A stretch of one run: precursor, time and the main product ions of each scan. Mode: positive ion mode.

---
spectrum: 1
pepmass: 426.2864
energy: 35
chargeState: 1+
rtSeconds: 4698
mz: [408.0151, 398.1189, 394.4287, 391.3417, 377.4342, 365.8412, 336.1520, 332.3868, 326.3212, 276.1979, 270.7649, 177.1846]
intensity: [91, 38, 71, 100, 30, 16, 28, 61, 33, 60, 13, 15]

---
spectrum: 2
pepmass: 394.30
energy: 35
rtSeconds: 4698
mz: [387.9560, 384.7929, 377.4302, 376.2026, 366.1010, 363.4033, 359.4072, 358.1864, 350.2923, 348.0052, 345.0084, 336.1924, 326.8038, 301.9291, 300.6714, 297.3562, 282.2840, 112.9087]
intensity: [4, 15, 100, 67, 7, 20, 41, 17, 5, 20, 16, 9, 20, 5, 8, 11, 5, 15]

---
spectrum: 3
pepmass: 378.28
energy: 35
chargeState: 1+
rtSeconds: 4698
mz: [361.0462, 360.0985, 355.3573, 343.2465, 337.1993, 326.3003, 290.0720, 289.2094, 288.3613, 278.0853, 272.7527, 252.2886, 239.2354, 236.8902, 222.1465, 198.0753, 137.0450, 120.9163]
intensity: [100, 56, 6, 13, 5, 7, 10, 21, 9, 15, 12, 12, 10, 6, 5, 14, 14, 6]

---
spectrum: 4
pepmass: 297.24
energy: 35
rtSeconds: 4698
mz: [288.9366, 288.2545, 280.2170, 279.2749, 261.0519, 246.0958, 243.0266, 225.2140, 196.7673, 190.9381, 148.9853, 139.1097, 134.8761, 111.0495, 99.0805]
intensity: [5, 4, 4, 100, 15, 2, 10, 2, 6, 2, 4, 2, 3, 2, 4]

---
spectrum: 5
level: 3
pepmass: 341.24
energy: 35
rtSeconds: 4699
mz: [326.1741, 323.3458, 255.0591, 251.3639, 247.2566, 245.5476, 235.4968, 233.1593, 205.1831, 187.2486, 173.0341, 169.0241, 159.2034, 135.0440, 123.3549, 121.0922, 108.9472]
intensity: [3, 100, 4, 9, 8, 6, 11, 8, 4, 14, 15, 3, 3, 5, 4, 14, 3]

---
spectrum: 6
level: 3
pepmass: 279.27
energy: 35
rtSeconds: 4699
mz: [261.2766, 251.1459, 243.2458, 237.2253, 221.1506, 219.1505, 215.2612, 205.0486, 203.1127, 201.3531, 194.8525, 191.3583, 183.1360, 178.8628, 169.1938, 151.4861, 135.0478, 94.9655]
intensity: [100, 10, 21, 8, 21, 5, 8, 7, 12, 9, 7, 8, 5, 7, 27, 7, 7, 7]

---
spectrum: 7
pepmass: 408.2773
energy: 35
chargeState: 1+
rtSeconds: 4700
mz: [391.4513, 377.2708, 372.8264, 363.3617, 359.3512, 354.9915, 351.2142, 341.3201, 323.3110, 305.3555, 271.1527, 269.2946, 267.3291, 239.2305, 230.7652, 196.9907, 135.0822, 133.0073]
intensity: [26, 11, 35, 19, 21, 28, 8, 100, 24, 6, 23, 10, 8, 17, 8, 8, 9, 13]

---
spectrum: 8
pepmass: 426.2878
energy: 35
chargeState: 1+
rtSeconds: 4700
mz: [408.2010, 407.3951, 391.1920, 385.1022, 343.1103, 341.3595, 333.1870, 317.8780, 280.2427, 272.2163, 267.2996, 262.8867, 261.2892, 239.2383, 236.9623, 188.8565, 173.0728, 166.9891]
intensity: [100, 75, 33, 19, 13, 10, 15, 10, 17, 10, 49, 11, 9, 14, 7, 27, 19, 23]

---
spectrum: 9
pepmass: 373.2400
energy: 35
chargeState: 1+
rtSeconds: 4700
mz: [357.7785, 356.2077, 355.1667, 339.3200, 337.2752, 331.8970, 329.3608, 326.2903, 314.0477, 313.0662, 307.2426, 282.8480, 282.1905, 279.2102, 272.9049, 239.1007, 196.0989, 131.0356]
intensity: [5, 7, 100, 10, 12, 4, 8, 4, 8, 4, 4, 10, 8, 19, 9, 4, 8, 8]

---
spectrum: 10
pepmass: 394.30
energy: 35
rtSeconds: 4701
mz: [388.1964, 377.3863, 376.2577, 365.2177, 363.2251, 359.2787, 353.2758, 352.3674, 345.1560, 341.2588, 330.2746, 306.0730, 304.3474, 302.2442, 293.0131, 270.7280, 246.1459, 219.0762]
intensity: [10, 71, 100, 10, 35, 16, 38, 16, 8, 44, 11, 9, 23, 10, 20, 9, 24, 22]

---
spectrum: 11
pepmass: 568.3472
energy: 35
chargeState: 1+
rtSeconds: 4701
mz: [551.3223, 550.6884, 549.0582, 477.9987, 336.2299]
intensity: [100, 6, 2, 2, 2]

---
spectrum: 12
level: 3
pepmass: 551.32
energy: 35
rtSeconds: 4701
mz: [532.8828, 507.2582, 447.4131, 403.3166, 313.1620, 309.1727, 269.1226, 251.2112, 234.9903, 222.9435, 221.0016, 218.8795, 177.0404]
intensity: [65, 58, 100, 91, 23, 54, 90, 62, 34, 23, 28, 48, 49]

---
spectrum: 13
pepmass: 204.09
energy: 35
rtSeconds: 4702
mz: [186.9519, 186.0979, 174.0973, 167.9869, 162.1336, 155.9227, 149.9334, 144.8976, 143.9223, 137.9512, 127.0154, 126.0215, 114.0199, 110.0589, 96.9001, 95.9208]
intensity: [3, 55, 3, 100, 8, 22, 5, 10, 95, 23, 6, 49, 44, 3, 4, 14]

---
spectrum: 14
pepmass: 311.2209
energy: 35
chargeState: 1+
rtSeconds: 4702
mz: [293.2268, 275.1787, 269.2200, 267.2382, 253.1813, 233.0831, 225.1821, 211.1062, 196.9944, 155.0893]
intensity: [100, 13, 4, 2, 8, 2, 4, 3, 3, 3]

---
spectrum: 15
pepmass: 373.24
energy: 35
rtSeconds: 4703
mz: [363.9582, 355.1594, 345.2326, 319.7311, 313.2883, 299.1839, 281.3450, 279.1947, 272.9025, 271.1866, 257.9873, 251.2298, 242.7913, 231.0377, 229.0072, 183.2053, 162.9423, 157.1857]
intensity: [11, 100, 5, 12, 6, 15, 12, 26, 4, 8, 3, 4, 7, 3, 4, 4, 4, 3]

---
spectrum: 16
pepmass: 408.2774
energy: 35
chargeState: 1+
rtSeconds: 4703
mz: [390.9827, 390.2906, 377.0120, 364.3773, 359.1867, 354.8837, 351.2340, 345.0450, 341.3310, 333.9973, 322.8653, 318.2619, 280.7648, 264.7478, 247.1661, 241.1540, 175.2004, 142.8317]
intensity: [30, 100, 7, 10, 26, 10, 19, 11, 41, 10, 13, 23, 7, 7, 9, 12, 8, 8]

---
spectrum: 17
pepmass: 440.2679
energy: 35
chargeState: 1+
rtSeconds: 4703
mz: [422.2158, 411.6876, 409.0792, 404.2443, 391.3693, 386.7653, 384.2275, 379.1441, 372.1111, 369.4003, 363.2955, 356.6961, 346.2266, 337.2655, 325.3294, 225.1177, 185.1927, 138.0240]
intensity: [100, 9, 7, 23, 10, 8, 11, 7, 13, 7, 7, 11, 6, 9, 6, 12, 11, 7]

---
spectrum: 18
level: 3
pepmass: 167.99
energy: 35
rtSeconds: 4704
mz: [149.9129, 140.1486, 137.9762, 126.0157, 124.8504, 109.8971]
intensity: [66, 43, 42, 100, 32, 88]

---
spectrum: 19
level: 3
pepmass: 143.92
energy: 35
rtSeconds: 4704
mz: [125.9118]
intensity: [100]

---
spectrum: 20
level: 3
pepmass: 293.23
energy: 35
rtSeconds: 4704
mz: [275.2827, 265.4367, 257.0988, 251.1199, 249.2816, 236.8944, 235.1995, 233.0213, 217.2266, 207.2194, 205.2134, 192.9221, 181.0605, 172.7876, 161.0686, 159.1739, 153.2123, 125.4845]
intensity: [100, 7, 6, 21, 13, 5, 25, 10, 5, 7, 7, 4, 4, 4, 20, 7, 7, 5]

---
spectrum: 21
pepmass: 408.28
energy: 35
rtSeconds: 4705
mz: [391.1999, 390.2105, 378.6514, 374.1221, 373.2241, 359.4162, 349.3236, 341.3533, 337.2975, 325.2707, 323.8015, 319.0504, 286.8925, 285.2660, 255.1647, 242.9129, 213.1515, 132.9516]
intensity: [23, 100, 8, 12, 18, 33, 8, 15, 12, 10, 7, 7, 22, 11, 6, 7, 15, 14]

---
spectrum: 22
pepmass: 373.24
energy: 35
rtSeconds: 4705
mz: [363.8438, 355.3031, 354.6642, 327.0474, 324.2498, 310.1433, 309.1198, 306.3321, 293.1068, 284.7535, 281.2392, 242.9055]
intensity: [12, 100, 19, 4, 5, 6, 6, 6, 9, 7, 12, 11]

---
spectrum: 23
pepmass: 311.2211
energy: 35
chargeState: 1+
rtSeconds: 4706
mz: [301.9320, 293.2643, 275.2752, 265.2419, 253.1866, 251.0486, 225.1609, 213.2535, 211.2330, 197.0952, 193.0769]
intensity: [3, 100, 17, 3, 9, 3, 4, 4, 3, 2, 3]

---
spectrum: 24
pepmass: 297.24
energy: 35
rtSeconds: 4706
mz: [280.1102, 279.1358, 261.0745, 243.0162, 239.1572, 225.1498, 221.0389, 197.1068, 182.9614, 181.1938]
intensity: [2, 100, 14, 11, 10, 3, 2, 5, 3, 2]

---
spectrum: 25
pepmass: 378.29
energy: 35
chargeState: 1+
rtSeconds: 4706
mz: [360.9503, 360.0930, 346.9068, 345.1453, 343.0831, 342.0671, 335.9081, 331.6955, 304.1503, 290.1270, 283.2385, 240.9959, 232.9774, 209.1571, 151.1043, 146.9302, 144.9393, 138.8351]
intensity: [74, 100, 20, 7, 29, 21, 8, 9, 7, 9, 11, 9, 7, 9, 6, 8, 9, 10]

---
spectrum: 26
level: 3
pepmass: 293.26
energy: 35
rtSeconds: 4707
mz: [275.1754, 257.0197, 251.2925, 246.9919, 235.3750, 223.0754, 217.1862, 211.2434, 202.8739, 193.1714, 191.1642, 179.3282, 177.1609, 175.1278, 167.2363, 151.0495, 136.9536, 110.8800]
intensity: [100, 17, 23, 6, 59, 15, 11, 7, 13, 11, 6, 7, 18, 16, 7, 15, 6, 8]

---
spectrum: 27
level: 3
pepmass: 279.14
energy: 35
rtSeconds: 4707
mz: [261.2720, 243.2739, 223.1587, 221.3656, 207.0586, 205.1482, 203.2679, 189.3731, 183.1738, 181.1628, 179.3856, 148.9933, 137.0398, 134.9245, 121.0356, 96.8854, 95.1318, 82.8761]
intensity: [70, 46, 29, 100, 23, 8, 12, 19, 12, 7, 7, 7, 6, 7, 7, 10, 22, 10]

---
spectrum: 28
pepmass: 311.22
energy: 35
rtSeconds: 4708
mz: [293.2173, 275.2165, 270.0539, 269.0922, 267.0895, 253.0397, 251.1508, 227.1924, 225.0748, 197.0637, 185.0221, 143.1156]
intensity: [100, 11, 7, 2, 3, 7, 6, 4, 5, 2, 2, 4]

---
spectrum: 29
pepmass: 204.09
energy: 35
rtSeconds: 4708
mz: [187.1377, 185.9721, 173.9725, 167.8933, 162.1042, 155.9801, 149.9466, 145.0058, 143.9833, 137.9238, 127.0497, 125.9021, 113.9601, 95.9508, 83.9530]
intensity: [3, 44, 2, 90, 4, 26, 6, 7, 100, 28, 4, 55, 51, 13, 3]

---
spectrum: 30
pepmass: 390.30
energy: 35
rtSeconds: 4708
mz: [373.0413, 372.2786, 359.1949, 355.0343, 341.3316, 323.0766]
intensity: [2, 7, 13, 8, 100, 2]

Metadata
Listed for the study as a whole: food metagenome, blank sample
MS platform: LTQ-FT (Thermo Fisher Scientific)
Sample: food: Lactic acid bacteria beverages; organism: food metagenome
Dataset: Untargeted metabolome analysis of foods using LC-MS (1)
